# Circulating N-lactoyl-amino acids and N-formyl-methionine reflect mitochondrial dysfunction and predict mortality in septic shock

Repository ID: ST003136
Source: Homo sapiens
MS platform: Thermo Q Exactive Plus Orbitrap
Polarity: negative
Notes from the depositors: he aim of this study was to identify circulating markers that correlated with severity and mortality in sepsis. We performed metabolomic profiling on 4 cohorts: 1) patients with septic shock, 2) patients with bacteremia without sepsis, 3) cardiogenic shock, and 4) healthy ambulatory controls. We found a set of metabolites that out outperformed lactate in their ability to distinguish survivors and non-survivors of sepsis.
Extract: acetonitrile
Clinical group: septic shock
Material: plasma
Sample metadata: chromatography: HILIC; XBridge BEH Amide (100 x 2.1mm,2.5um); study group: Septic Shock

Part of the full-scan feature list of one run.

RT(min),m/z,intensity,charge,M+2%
3.91,109.041,9.5e4,-,-
3.91,344.731,8.4e4,-,-
3.91,476.183,8.4e4,-,-
3.91,329.153,8.3e4,-,-
3.91,444.674,8.3e4,-,-
3.91,166.861,8.1e4,-,-
3.91,330.754,7.8e4,-,-
3.91,159.024,7.8e4,-,-
3.91,162.023,7.7e4,-,-
3.91,277.978,7.7e4,-,-
3.91,168.858,7.3e4,-,-
3.91,214.836,6.5e4,-,-
3.91,173.045,6.3e4,-,-
3.91,398.104,5.9e4,-,-
3.91,402.689,5.7e4,-,-
3.91,228.813,5.6e4,-,-
3.91,155.046,5.5e4,-,-
3.91,388.713,5.3e4,-,-
3.91,102.038,4.2e4,-,-
3.91,132.020,4.2e4,-,-
3.91,458.651,3.7e4,-,-
3.93,201.054,6.2e5,-,-
3.93,225.063,5.8e5,-,-
3.93,266.804,4.9e5,-,-
3.93,354.120,4.1e5,-,-
3.93,229.144,2.8e5,-,-
3.93,233.103,2.3e5,-,-
3.93,203.051,2.2e5,-,-
3.93,326.760,2.2e5,-,-
3.93,325.081,2.1e5,-,-
3.93,328.757,2.0e5,-,-
3.93,293.176,1.6e5,-,-
3.93,286.772,1.5e5,-,-
3.93,324.762,1.2e5,-,-
3.93,386.716,9.4e4,-,-
3.93,226.816,9.4e4,-,-
3.93,384.718,9.2e4,-,-
3.93,342.734,9.2e4,-,-
3.93,288.769,6.0e4,-,-
3.93,442.677,5.9e4,-,-
3.93,236.953,5.6e4,-,-
3.93,400.692,5.3e4,-,-
3.93,504.630,3.9e4,-,-
3.93,346.728,3.5e4,-,-
3.93,127.040,3.5e4,-,-
3.95,368.117,3.9e5,1,-
3.95,401.146,2.6e5,-,-
3.95,207.008,2.2e5,-,-
3.95,184.061,1.7e5,-,-
3.95,279.099,1.4e5,-,-
3.95,327.078,7.1e4,-,-
3.95,321.147,6.2e4,-,-
3.95,205.087,6.2e4,-,-
3.95,242.985,5.9e4,-,-
3.95,156.030,5.4e4,-,-
3.95,340.736,5.1e4,-,-
3.95,583.229,5.1e4,-,-
3.95,460.648,4.4e4,-,-
3.95,148.040,4.0e4,-,-
3.95,116.072,3.9e4,-,-
3.95,138.020,3.6e4,-,-
3.97,84.951,7.7e5,-,-
3.97,99.046,6.6e5,-,-
3.97,140.913,2.3e5,-,-
3.97,142.910,1.4e5,-,-
3.97,236.057,1.2e5,-,-
3.97,172.098,5.5e4,-,-
3.97,330.138,3.8e4,-,-
3.97,196.038,3.8e4,-,-
4.00,443.156,2.7e5,-,-
4.00,637.176,1.1e5,-,-
4.00,279.023,8.8e4,-,-
4.00,271.155,6.5e4,-,-
4.00,232.976,5.6e4,-,-
4.00,134.918,4.5e4,-,-
4.00,141.011,4.0e4,-,-
4.00,214.884,3.8e4,-,-
4.00,267.091,3.0e4,-,-
4.02,119.947,2.6e5,-,-
4.02,74.962,1.1e5,-,-
4.02,250.982,8.3e4,-,-
4.02,132.921,6.7e4,-,-
4.02,191.108,3.0e4,-,-
4.02,76.959,3.0e4,-,-
4.04,273.107,5.9e5,-,-
4.04,127.001,1.2e5,-,-
4.04,116.051,1.1e5,-,-
4.04,179.038,9.9e4,-,-
4.04,209.013,7.9e4,-,-
4.04,185.022,6.8e4,-,-
4.04,172.958,5.9e4,-,-
4.04,181.009,5.4e4,-,-
4.04,252.979,3.8e4,-,-
4.04,223.020,3.5e4,-,-
4.06,377.218,6.9e5,-,-
4.06,261.041,6.5e5,-,-
4.06,121.029,5.9e5,-,-
4.06,227.104,5.7e5,-,-
4.06,133.051,5.2e5,-,-
4.06,421.244,4.5e5,-,-
4.06,465.270,2.9e5,-,-
4.06,215.079,2.8e5,-,-
4.06,263.038,2.0e5,-,-
4.06,319.000,1.9e5,-,-
4.06,597.208,1.9e5,-,-
4.06,285.085,1.8e5,-,-
4.06,320.997,1.3e5,-,-
4.06,239.059,1.2e5,-,-
4.06,378.956,9.3e4,-,-
4.06,121.944,9.3e4,-,-
4.06,167.932,8.0e4,-,-
4.06,146.966,7.1e4,-,-
4.08,188.056,5.6e5,-,-
4.08,147.030,2.5e5,-,-
4.08,235.045,2.1e5,-,-
4.08,853.833,2.1e5,-,-
4.10,89.019,7.5e5,-,-
4.10,264.089,7.1e5,-,-
4.10,206.067,5.6e5,-,-
4.10,260.082,5.3e5,-,-
4.10,217.030,4.8e5,-,-
4.10,291.996,4.0e5,-,-
4.10,356.070,3.6e5,-,-
4.10,287.990,2.5e5,-,-
4.10,246.075,2.5e5,-,-
4.10,277.073,2.4e5,-,-
4.10,289.986,1.1e5,-,-
4.12,147.045,7.5e5,-,-
4.12,196.047,6.9e5,-,-
4.12,270.975,5.8e5,-,-
4.12,360.077,5.5e5,-,-
4.12,256.103,4.5e5,-,-
4.12,296.043,3.8e5,-,-
4.12,293.033,3.5e5,-,-
4.12,207.077,3.1e5,-,-
4.12,425.147,3.1e5,-,-
4.12,160.061,3.0e5,-,-
4.12,298.989,2.5e5,-,-
4.12,217.012,2.2e5,-,-
4.12,125.001,1.5e5,-,-
4.12,855.832,1.5e5,-,-
4.12,117.034,1.3e5,-,-
4.12,290.999,1.2e5,-,-
4.12,171.139,8.5e4,-,-
4.14,88.568,7.1e5,-,-
4.14,115.020,6.9e5,-,-
4.14,89.485,6.8e5,-,-
4.14,185.076,6.4e5,-,-
4.14,74.024,6.0e5,-,-
4.14,93.039,5.6e5,-,-
4.14,222.030,5.2e5,-,-
4.14,261.007,4.3e5,-,-
4.14,328.140,4.2e5,-,-
4.14,227.032,3.8e5,-,-
4.14,146.983,3.5e5,-,-
4.14,114.024,3.4e5,-,-
4.14,118.031,3.3e5,-,-
4.14,92.518,3.3e5,-,-
4.14,204.030,3.0e5,-,-
4.14,226.019,1.7e5,-,-
4.14,148.980,1.5e5,-,-
4.14,144.045,1.5e5,-,-
4.14,302.000,1.3e5,-,-
4.14,279.989,1.3e5,-,-
4.14,359.080,1.1e5,-,-
4.14,328.152,1.0e5,-,-
4.16,627.375,5.8e5,1,-
4.16,174.037,4.5e5,-,-
4.16,202.068,4.4e5,-,-
4.16,207.058,4.1e5,-,-
4.16,279.098,3.6e5,-,-
4.16,160.040,3.0e5,-,-
4.16,118.969,1.5e5,-,-
4.16,269.979,1.3e5,-,-
4.16,220.022,1.3e5,-,-
4.17,206.074,6.2e5,-,-
4.17,117.056,3.2e5,-,-
4.17,273.985,2.0e5,-,-
4.17,244.094,1.7e5,-,-
4.17,331.033,1.7e5,-,-
4.17,154.012,1.4e5,-,-
4.17,149.993,1.1e5,-,-
4.17,279.088,6.9e4,-,-
4.19,95.025,1.4e5,-,-
4.19,89.047,9.7e4,-,-
4.21,221.006,3.7e5,-,-
4.21,131.071,2.3e5,-,-
4.21,181.073,1.7e5,-,-
4.21,146.966,1.6e5,-,-
4.21,146.025,1.2e5,-,-
4.21,231.135,1.0e5,-,-
4.21,135.027,1.0e5,-,-
4.21,92.975,1.0e5,-,-
4.21,383.192,9.3e4,-,-
4.21,334.043,8.3e4,-,-
4.23,89.052,7.7e5,-,-
4.23,129.019,4.4e5,-,-
4.23,287.058,2.5e5,-,-
4.23,99.009,2.0e5,-,-
4.23,173.057,1.9e5,-,-
